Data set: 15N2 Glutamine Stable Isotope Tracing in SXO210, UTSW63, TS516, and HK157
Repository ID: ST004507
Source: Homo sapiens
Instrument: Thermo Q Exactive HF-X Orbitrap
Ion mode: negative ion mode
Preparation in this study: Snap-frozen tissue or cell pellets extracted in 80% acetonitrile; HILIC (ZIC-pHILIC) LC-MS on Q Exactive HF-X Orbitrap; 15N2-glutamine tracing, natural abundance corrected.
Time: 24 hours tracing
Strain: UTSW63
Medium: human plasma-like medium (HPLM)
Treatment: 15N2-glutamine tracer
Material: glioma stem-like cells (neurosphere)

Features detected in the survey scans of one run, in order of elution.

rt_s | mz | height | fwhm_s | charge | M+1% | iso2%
531 | 174.036 | 4.9e5 | 8 | - | - | -
531 | 174.045 | 3.4e5 | 9 | - | - | -
531 | 156.030 | 2.0e5 | 10 | - | - | -
531 | 174.054 | 1.4e5 | 6 | - | - | -
531 | 315.147 | 1.4e5 | 13 | - | - | -
531 | 174.028 | 1.4e5 | 8 | - | - | -
531 | 137.003 | 8.5e4 | 44 | - | - | -
531 | 315.981 | 7.0e4 | 6 | - | - | -
531 | 212.075 | 6.1e4 | 26 | - | - | -
531 | 243.098 | 4.9e4 | 7 | - | - | -
531 | 185.082 | 4.0e4 | 26 | - | - | -
531 | 175.001 | 3.8e4 | 5 | - | - | -
532 | 247.984 | 2.7e5 | 9 | - | - | -
532 | 192.018 | 2.0e5 | 7 | - | - | -
532 | 174.046 | 1.5e5 | 8 | - | - | -
532 | 311.977 | 9.0e4 | 5 | - | - | -
532 | 412.074 | 5.5e4 | 7 | - | - | -
532 | 164.980 | 4.8e4 | 28 | - | - | -
532 | 433.972 | 4.7e4 | 8 | - | - | -
532 | 335.995 | 4.4e4 | 6 | - | - | -
533 | 314.937 | 1.7e5 | 7 | - | - | -
533 | 261.109 | 1.6e5 | 7 | - | - | -
533 | 314.013 | 1.3e5 | 8 | - | - | -
533 | 288.005 | 1.3e5 | 8 | - | - | -
533 | 351.969 | 1.2e5 | 7 | - | - | -
533 | 421.064 | 8.2e4 | 5 | - | - | -
533 | 120.981 | 8.0e4 | 7 | - | - | -
533 | 243.042 | 7.0e4 | 12 | - | - | -
533 | 443.046 | 6.6e4 | 6 | - | - | -
533 | 367.943 | 6.5e4 | 7 | - | - | -
533 | 112.051 | 6.1e4 | 14 | - | - | -
533 | 345.961 | 5.9e4 | 8 | - | - | -
533 | 427.964 | 5.3e4 | 5 | - | - | -
533 | 877.048 | 4.7e4 | 5 | - | - | -
533 | 425.962 | 4.1e4 | 6 | - | - | -
533 | 314.002 | 4.1e4 | 6 | - | - | -
533 | 343.972 | 3.9e4 | 7 | - | - | -
533 | 95.986 | 3.7e4 | 47 | - | - | -
533 | 410.985 | 3.6e4 | 5 | - | - | -
533 | 411.990 | 3.4e4 | 8 | - | - | -
533 | 112.004 | 3.4e4 | 33 | - | - | -
533 | 259.022 | 3.3e4 | 6 | - | - | -
533 | 315.072 | 3.2e4 | 12 | - | - | -
534 | 221.060 | 5.7e5 | 8 | 1 | 7 | -
534 | 323.028 | 3.3e5 | 9 | - | - | -
534 | 273.038 | 2.4e5 | 8 | - | - | -
534 | 329.987 | 1.7e5 | 8 | - | - | -
534 | 316.038 | 1.1e5 | 16 | - | - | -
534 | 131.035 | 9.6e4 | 28 | - | - | -
534 | 323.037 | 6.5e4 | 13 | - | - | -
534 | 137.024 | 5.8e4 | 49 | - | - | -
534 | 103.040 | 5.2e4 | 34 | - | - | -
534 | 198.958 | 5.2e4 | 8 | - | - | -
534 | 502.983 | 3.7e4 | 6 | - | - | -
535 | 467.035 | 7.6e4 | 10 | - | - | -
535 | 190.035 | 6.7e4 | 12 | - | - | -
535 | 119.037 | 6.7e4 | 9 | - | - | -
535 | 295.966 | 6.3e4 | 7 | - | - | -
535 | 382.550 | 5.8e4 | 14 | - | - | -
535 | 120.035 | 4.3e4 | 24 | - | - | -
537 | 356.992 | 5.8e5 | 8 | 1 | 9 | -
537 | 613.140 | 1.9e5 | 9 | 1 | 27 | -
537 | 322.044 | 9.5e4 | 9 | - | - | -
537 | 378.974 | 8.0e4 | 7 | - | - | -
537 | 376.975 | 7.8e4 | 10 | - | - | -
537 | 710.046 | 7.3e4 | 9 | - | - | -
537 | 182.020 | 6.4e4 | 16 | - | - | -
537 | 563.068 | 6.2e4 | 13 | - | - | -
537 | 272.088 | 5.8e4 | 14 | - | - | -
537 | 379.135 | 5.7e4 | 7 | - | - | -
537 | 299.965 | 5.6e4 | 12 | - | - | -
537 | 145.062 | 5.4e4 | 6 | - | - | -
537 | 339.199 | 4.9e4 | 21 | - | - | -
537 | 273.072 | 4.1e4 | 6 | - | - | -
537 | 628.557 | 4.0e4 | 6 | - | - | -
537 | 763.989 | 3.8e4 | 9 | - | - | -
538 | 261.072 | 5.7e5 | 12 | 1 | 11 | -
538 | 164.010 | 5.6e5 | 185 | - | - | -
538 | 644.030 | 5.3e5 | 9 | 1 | 16 | -
538 | 325.184 | 2.1e5 | 17 | 1 | 21 | -
538 | 265.148 | 2.0e5 | 27 | - | - | -
538 | 203.067 | 2.0e5 | 13 | - | - | -
538 | 374.978 | 1.6e5 | 9 | - | - | -
538 | 208.065 | 1.4e5 | 14 | - | - | -
538 | 139.007 | 9.4e4 | 13 | - | - | -
538 | 228.957 | 8.1e4 | 7 | - | - | -
538 | 605.795 | 8.1e4 | 10 | - | - | -
538 | 636.043 | 7.9e4 | 8 | - | - | -
538 | 681.986 | 6.2e4 | 10 | - | - | -
538 | 332.974 | 6.0e4 | 14 | - | - | -
538 | 392.949 | 5.9e4 | 9 | - | - | -
538 | 173.056 | 5.7e4 | 13 | - | - | -
538 | 687.994 | 5.0e4 | 9 | - | - | -
538 | 186.998 | 4.8e4 | 15 | - | - | -
538 | 394.948 | 4.6e4 | 7 | - | - | -
538 | 494.047 | 4.4e4 | 9 | - | - | -
538 | 684.052 | 4.1e4 | 8 | - | - | -
538 | 304.061 | 3.5e4 | 5 | - | - | -
538 | 463.168 | 3.4e4 | 7 | - | - | -
538 | 345.999 | 3.3e4 | 6 | - | - | -
539 | 246.968 | 3.7e5 | 7 | - | - | -
539 | 324.945 | 3.3e5 | 8 | - | - | -
539 | 650.038 | 2.4e5 | 9 | 1 | 16 | -
539 | 390.952 | 1.1e5 | 9 | - | - | -
539 | 335.902 | 6.3e4 | 18 | - | - | -
539 | 297.153 | 5.7e4 | 19 | - | - | -
539 | 411.948 | 4.5e4 | 13 | - | - | -
539 | 396.865 | 4.0e4 | 16 | - | - | -
539 | 209.030 | 3.9e4 | 64 | - | - | -
539 | 187.097 | 3.7e4 | 34 | - | - | -
539 | 101.080 | 3.6e4 | 27 | - | - | -
539 | 408.899 | 3.0e4 | 15 | - | - | -
540 | 666.012 | 2.3e5 | 12 | 1 | 20 | -
540 | 333.971 | 2.0e5 | 13 | - | - | -
540 | 270.101 | 1.7e5 | 402 | - | - | -
540 | 174.947 | 9.2e4 | 8 | - | - | -
540 | 748.016 | 6.4e4 | 12 | - | - | -
540 | 282.038 | 5.9e4 | 8 | - | - | -
540 | 732.041 | 5.0e4 | 12 | - | - | -
540 | 237.983 | 4.2e4 | 10 | - | - | -
540 | 289.964 | 4.1e4 | 10 | - | - | -
541 | 336.898 | 2.4e5 | 30 | - | - | -
541 | 385.956 | 1.5e5 | 11 | - | - | -
541 | 311.168 | 1.3e5 | 16 | - | - | -
541 | 351.997 | 5.5e4 | 9 | - | - | -
541 | 467.959 | 4.1e4 | 11 | - | - | -
541 | 116.071 | 3.6e4 | 29 | - | - | -
541 | 338.895 | 3.6e4 | 33 | - | - | -
541 | 647.034 | 3.6e4 | 10 | - | - | -
542 | 369.982 | 2.9e5 | 11 | 1 | 13 | -
542 | 315.960 | 5.8e4 | 14 | - | - | -
542 | 96.977 | 5.6e4 | 33 | - | - | -
542 | 234.062 | 4.1e4 | 5 | - | - | -
542 | 425.949 | 4.1e4 | 11 | - | - | -
542 | 217.046 | 4.0e4 | 7 | - | - | -
542 | 157.050 | 3.6e4 | 29 | - | - | -
542 | 117.002 | 3.2e4 | 22 | - | - | -
542 | 409.975 | 3.0e4 | 7 | - | - | -
543 | 210.931 | 2.8e5 | 89 | - | - | -
543 | 347.003 | 1.4e5 | 12 | - | - | -
543 | 451.986 | 5.5e4 | 8 | - | - | -
543 | 219.062 | 4.5e4 | 7 | - | - | -
543 | 188.056 | 4.1e4 | 14 | - | - | -
543 | 347.039 | 3.9e4 | 11 | - | - | -
543 | 114.056 | 3.6e4 | 47 | - | - | -
543 | 135.045 | 3.5e4 | 39 | - | - | -
543 | 341.973 | 3.5e4 | 19 | - | - | -
543 | 368.984 | 3.4e4 | 9 | - | - | -
543 | 269.248 | 3.0e4 | 18 | - | - | -
545 | 189.051 | 1.8e5 | 16 | - | - | -
545 | 251.003 | 8.9e4 | 8 | - | - | -
545 | 348.998 | 6.6e4 | 15 | - | - | -
545 | 328.980 | 6.4e4 | 6 | - | - | -
545 | 182.020 | 5.1e4 | 8 | - | - | -
545 | 360.989 | 3.0e4 | 21 | - | - | -
546 | 109.004 | 4.3e5 | 6 | - | - | -
546 | 129.019 | 2.1e5 | 9 | - | - | -
546 | 127.001 | 3.1e4 | 80 | - | - | -
547 | 440.883 | 4.7e4 | 18 | - | - | -
547 | 198.002 | 3.7e4 | 39 | - | - | -
548 | 209.934 | 7.8e4 | 30 | - | - | -
548 | 115.920 | 3.0e4 | 22 | - | - | -
549 | 141.013 | 4.7e4 | 89 | - | - | -
549 | 229.012 | 3.5e4 | 11 | - | - | -
549 | 205.052 | 3.5e4 | 57 | - | - | -
549 | 154.966 | 3.2e4 | 11 | - | - | -
551 | 340.924 | 1.6e5 | 88 | - | - | -
551 | 155.009 | 1.3e5 | 14 | - | - | -
551 | 418.901 | 5.7e4 | 55 | - | - | -
551 | 141.048 | 3.8e4 | 11 | - | - | -
551 | 175.940 | 3.4e4 | 19 | - | - | -
551 | 155.038 | 3.2e4 | 13 | - | - | -
551 | 165.059 | 3.0e4 | 13 | - | - | -
552 | 259.022 | 5.4e5 | 9 | 1 | 7 | -
552 | 116.928 | 1.6e5 | 27 | - | - | -
552 | 116.035 | 1.4e5 | 13 | - | - | -
552 | 155.947 | 6.6e4 | 82 | - | - | -
552 | 341.025 | 5.0e4 | 9 | - | - | -
552 | 138.002 | 3.5e4 | 9 | - | - | -
552 | 139.015 | 3.0e4 | 28 | - | - | -
553 | 135.031 | 4.6e4 | 12 | - | - | -
553 | 72.009 | 3.8e4 | 47 | - | - | -
553 | 318.864 | 3.6e4 | 20 | - | - | -
553 | 211.931 | 3.5e4 | 23 | - | - | -
553 | 73.018 | 3.1e4 | 18 | - | - | -
553 | 314.927 | 3.1e4 | 18 | - | - | -
554 | 426.022 | 1.2e5 | 18 | - | - | -
554 | 96.977 | 4.4e4 | 6 | - | - | -
554 | 99.020 | 4.2e4 | 56 | - | - | -
554 | 73.041 | 3.0e4 | 30 | - | - | -
555 | 378.880 | 4.8e4 | 55 | - | - | -
555 | 168.985 | 4.8e4 | 69 | - | - | -
555 | 137.981 | 3.5e4 | 29 | - | - | -
555 | 116.025 | 3.3e4 | 22 | - | - | -
556 | 346.993 | 5.7e5 | 11 | - | - | -
556 | 303.003 | 9.0e4 | 12 | - | - | -
556 | 169.031 | 5.7e4 | 36 | - | - | -
556 | 140.917 | 5.2e4 | 15 | - | - | -
556 | 280.903 | 4.6e4 | 67 | - | - | -
556 | 341.923 | 3.5e4 | 56 | - | - | -
559 | 180.952 | 6.1e4 | 107 | - | - | -
559 | 238.910 | 3.2e4 | 81 | - | - | -
559 | 197.958 | 3.1e4 | 30 | - | - | -
560 | 435.119 | 7.2e4 | 9 | - | - | -
560 | 174.947 | 7.1e4 | 53 | - | - | -
560 | 124.007 | 6.0e4 | 18 | - | - | -
560 | 200.954 | 3.6e4 | 15 | - | - | -
561 | 335.047 | 7.5e4 | 11 | - | - | -
561 | 241.012 | 4.7e4 | 6 | - | - | -
561 | 166.996 | 3.5e4 | 6 | - | - | -
562 | 101.024 | 5.4e5 | 12 | - | - | -
562 | 135.031 | 4.4e5 | 7 | - | - | -
562 | 228.983 | 3.1e5 | 7 | 1 | 9 | -
562 | 229.054 | 2.2e5 | 12 | - | - | -
562 | 229.111 | 2.2e5 | 6 | - | - | -
562 | 187.986 | 1.5e5 | 11 | - | - | -
562 | 178.972 | 9.7e4 | 49 | - | - | -
562 | 170.960 | 8.5e4 | 11 | - | - | -
562 | 119.037 | 6.0e4 | 14 | - | - | -
562 | 229.069 | 3.9e4 | 14 | - | - | -
562 | 194.946 | 3.3e4 | 47 | - | - | -
562 | 289.033 | 3.1e4 | 7 | - | - | -
563 | 160.975 | 1.4e5 | 11 | - | - | -
563 | 425.080 | 1.1e5 | 9 | - | - | -
563 | 118.004 | 6.7e4 | 53 | - | - | -
563 | 168.985 | 5.3e4 | 5 | - | - | -
563 | 87.020 | 4.4e4 | 89 | - | - | -
563 | 178.934 | 3.7e4 | 87 | - | - | -
563 | 111.039 | 3.4e4 | 7 | - | - | -
563 | 380.934 | 3.2e4 | 21 | - | - | -
563 | 260.975 | 3.2e4 | 36 | - | - | -
563 | 176.056 | 3.1e4 | 48 | - | - | -
563 | 138.002 | 3.1e4 | 22 | - | - | -
565 | 103.003 | 1.9e5 | 11 | - | - | -
565 | 202.037 | 9.8e4 | 12 | - | - | -
565 | 96.977 | 5.9e4 | 16 | - | - | -
565 | 213.018 | 5.4e4 | 36 | - | - | -
565 | 98.949 | 3.3e4 | 76 | - | - | -
566 | 135.031 | 5.0e5 | 8 | - | - | -
566 | 230.045 | 5.0e5 | 14 | 1 | 11 | -
566 | 251.029 | 8.2e4 | 13 | - | - | -
566 | 267.003 | 8.1e4 | 15 | - | - | -
566 | 141.020 | 7.0e4 | 32 | - | - | -
566 | 298.931 | 4.7e4 | 45 | - | - | -
566 | 333.033 | 4.3e4 | 13 | - | - | -
566 | 73.041 | 3.6e4 | 87 | - | - | -
566 | 89.043 | 3.5e4 | 16 | - | - | -
566 | 349.022 | 3.0e4 | 62 | - | - | -
567 | 93.009 | 8.9e4 | 16 | - | - | -
567 | 159.031 | 8.6e4 | 13 | - | - | -
567 | 288.985 | 5.7e4 | 13 | - | - | -
567 | 86.000 | 5.6e4 | 7 | - | - | -
567 | 370.988 | 3.9e4 | 9 | - | - | -
567 | 185.154 | 3.3e4 | 35 | - | - | -
568 | 229.027 | 5.1e4 | 13 | - | - | -
568 | 80.012 | 4.7e4 | 84 | - | - | -
568 | 185.118 | 4.7e4 | 18 | - | - | -
568 | 88.048 | 4.0e4 | 43 | - | - | -
568 | 305.036 | 3.8e4 | 18 | - | - | -
568 | 212.079 | 3.3e4 | 45 | - | - | -
569 | 116.928 | 1.5e5 | 7 | - | - | -
569 | 224.850 | 7.4e4 | 9 | - | - | -
569 | 283.054 | 5.0e4 | 26 | - | - | -
569 | 252.016 | 3.0e4 | 36 | - | - | -
570 | 229.056 | 1.3e5 | 14 | - | - | -
570 | 137.996 | 8.8e4 | 219 | - | - | -
570 | 199.969 | 6.1e4 | 8 | - | - | -
570 | 339.927 | 4.9e4 | 64 | - | - | -
570 | 262.076 | 3.9e4 | 26 | - | - | -
570 | 236.861 | 3.1e4 | 72 | - | - | -
572 | 236.988 | 2.2e5 | 9 | - | - | -
572 | 162.960 | 4.4e4 | 52 | - | - | -
572 | 538.860 | 3.9e4 | 61 | - | - | -
573 | 71.014 | 1.1e5 | 27 | - | - | -
573 | 314.965 | 7.3e4 | 9 | - | - | -
573 | 235.991 | 6.0e4 | 9 | - | - | -
573 | 140.986 | 5.9e4 | 90 | - | - | -
573 | 456.857 | 5.6e4 | 42 | - | - | -
573 | 358.880 | 4.2e4 | 55 | - | - | -
573 | 241.217 | 4.0e4 | 61 | - | - | -
573 | 103.040 | 3.5e4 | 61 | - | - | -
573 | 126.002 | 3.3e4 | 122 | - | - | -
573 | 121.039 | 3.2e4 | 45 | - | - | -
574 | 587.029 | 1.8e5 | 12 | 1 | 19 | -
574 | 116.928 | 1.6e5 | 5 | - | - | -
574 | 133.042 | 8.3e4 | 13 | - | - | -
574 | 624.985 | 6.4e4 | 9 | - | - | -
574 | 609.011 | 5.7e4 | 9 | - | - | -
574 | 282.957 | 5.6e4 | 41 | - | - | -
574 | 238.994 | 4.6e4 | 39 | - | - | -
574 | 223.028 | 3.8e4 | 23 | - | - | -
574 | 282.020 | 3.6e4 | 6 | - | - | -
574 | 342.882 | 3.5e4 | 32 | - | - | -
575 | 210.007 | 1.8e5 | 7 | - | - | -
575 | 603.003 | 7.3e4 | 11 | - | - | -
575 | 241.012 | 6.1e4 | 13 | - | - | -
575 | 99.009 | 5.9e4 | 42 | - | - | -
575 | 181.072 | 3.5e4 | 39 | - | - | -
575 | 706.988 | 3.4e4 | 8 | - | - | -
576 | 115.999 | 5.7e5 | 56 | - | - | -
576 | 139.999 | 1.7e5 | 28 | - | - | -
576 | 228.985 | 5.9e4 | 13 | - | - | -
576 | 169.031 | 5.5e4 | 23 | - | - | -
576 | 448.989 | 4.6e4 | 77 | - | - | -
578 | 259.022 | 1.6e5 | 11 | - | - | -
578 | 119.059 | 4.8e4 | 29 | - | - | -
578 | 171.041 | 3.2e4 | 11 | - | - | -
578 | 362.050 | 3.0e4 | 9 | - | - | -
579 | 224.851 | 5.4e4 | 9 | - | - | -
579 | 137.998 | 5.0e4 | 7 | - | - | -
579 | 182.997 | 4.2e4 | 5 | - | - | -
579 | 385.111 | 3.1e4 | 88 | - | - | -
579 | 194.940 | 3.1e4 | 35 | - | - | -
580 | 96.977 | 4.7e4 | 14 | - | - | -
580 | 141.013 | 3.5e4 | 72 | - | - | -
580 | 94.998 | 3.2e4 | 12 | - | - | -
580 | 438.900 | 3.0e4 | 14 | - | - | -
581 | 181.015 | 1.5e5 | 55 | - | - | -
581 | 174.962 | 4.6e4 | 60 | - | - | -
581 | 305.023 | 3.5e4 | 16 | - | - | -
581 | 278.986 | 3.5e4 | 68 | - | - | -
581 | 119.036 | 3.2e4 | 16 | - | - | -
581 | 233.978 | 3.1e4 | 60 | - | - | -
582 | 235.953 | 1.6e5 | 81 | - | - | -
582 | 119.011 | 4.6e4 | 20 | - | - | -
583 | 232.979 | 2.5e5 | 84 | - | - | -
583 | 156.944 | 4.1e4 | 88 | - | - | -
583 | 248.057 | 4.0e4 | 82 | - | - | -
583 | 314.927 | 3.5e4 | 34 | - | - | -
585 | 157.999 | 1.4e5 | 31 | - | - | -
585 | 275.088 | 7.2e4 | 9 | - | - | -
585 | 242.051 | 6.2e4 | 19 | - | - | -
585 | 143.991 | 5.2e4 | 25 | - | - | -
585 | 410.987 | 3.2e4 | 21 | - | - | -
585 | 146.966 | 3.2e4 | 46 | - | - | -
586 | 286.916 | 8.0e4 | 87 | - | - | -
586 | 368.919 | 5.3e4 | 77 | - | - | -
586 | 141.048 | 4.6e4 | 25 | - | - | -
586 | 73.018 | 3.0e4 | 15 | - | - | -
587 | 173.957 | 2.7e5 | 86 | - | - | -
587 | 116.928 | 2.2e5 | 5 | - | - | -
587 | 174.954 | 1.9e5 | 84 | - | - | -
587 | 204.913 | 1.1e5 | 84 | - | - | -
587 | 220.887 | 1.1e5 | 89 | - | - | -
587 | 313.931 | 6.9e4 | 14 | - | - | -
587 | 116.071 | 4.0e4 | 52 | - | - | -
588 | 109.004 | 4.4e5 | 6 | - | - | -
588 | 116.972 | 1.9e5 | 83 | - | - | -
588 | 204.970 | 1.6e5 | 86 | - | - | -
588 | 152.986 | 9.9e4 | 11 | - | - | -
588 | 260.918 | 3.8e4 | 75 | - | - | -
589 | 270.942 | 3.9e4 | 80 | - | - | -
590 | 276.943 | 3.9e4 | 77 | - | - | -
592 | 116.928 | 2.5e5 | 7 | - | - | -
592 | 168.993 | 3.1e4 | 6 | - | - | -
593 | 194.905 | 5.4e5 | 31 | - | - | -
593 | 88.048 | 3.0e4 | 19 | - | - | -
594 | 157.006 | 3.2e4 | 39 | - | - | -
595 | 338.066 | 1.3e5 | 9 | - | - | -
595 | 236.988 | 5.0e4 | 11 | - | - | -
595 | 182.988 | 3.0e4 | 52 | - | - | -
596 | 611.144 | 3.9e5 | 9 | 1 | 23 | 9
596 | 649.100 | 4.6e4 | 13 | - | - | -
596 | 671.082 | 4.2e4 | 9 | - | - | -
596 | 200.986 | 4.1e4 | 7 | - | - | -
596 | 132.982 | 3.9e4 | 186 | - | - | -
596 | 344.998 | 3.6e4 | 12 | - | - | -
596 | 631.942 | 3.3e4 | 16 | - | - | -
596 | 174.040 | 3.3e4 | 15 | - | - | -
596 | 589.976 | 3.2e4 | 20 | - | - | -
597 | 194.905 | 5.7e5 | 7 | - | - | -
597 | 426.022 | 3.0e5 | 14 | - | - | -
597 | 305.068 | 1.8e5 | 11 | - | - | -
597 | 565.926 | 1.2e5 | 14 | - | - | -
597 | 263.976 | 5.3e4 | 16 | - | - | -
597 | 210.007 | 4.7e4 | 13 | - | - | -
597 | 655.108 | 4.5e4 | 11 | - | - | -
597 | 311.469 | 4.2e4 | 11 | - | - | -
597 | 237.091 | 4.1e4 | 9 | - | - | -
597 | 252.490 | 3.2e4 | 18 | - | - | -
599 | 527.957 | 1.3e5 | 15 | 1 | 21 | -
599 | 633.126 | 1.1e5 | 9 | - | - | -
599 | 609.961 | 7.1e4 | 15 | - | - | -
599 | 291.083 | 6.1e4 | 11 | - | - | -
599 | 264.474 | 5.6e4 | 14 | - | - | -
599 | 346.055 | 5.2e4 | 21 | - | - | -
599 | 307.080 | 4.3e4 | 26 | - | - | -
599 | 647.929 | 3.3e4 | 19 | - | - | -
600 | 263.475 | 4.5e5 | 14 | - | - | -
600 | 527.970 | 3.2e5 | 15 | 1 | 13 | -
600 | 587.979 | 3.0e5 | 15 | 1 | 26 | -
600 | 116.928 | 2.7e5 | 6 | - | - | -
600 | 293.485 | 2.0e5 | 14 | 2 | 23 | -
600 | 543.944 | 1.7e5 | 14 | - | - | -
600 | 549.952 | 1.3e5 | 16 | - | - | -
600 | 241.980 | 1.2e5 | 11 | - | - | -
600 | 549.939 | 5.6e4 | 16 | - | - | -
600 | 119.059 | 5.2e4 | 56 | - | - | -
600 | 603.956 | 5.1e4 | 12 | - | - | -
600 | 200.912 | 4.1e4 | 72 | - | - | -
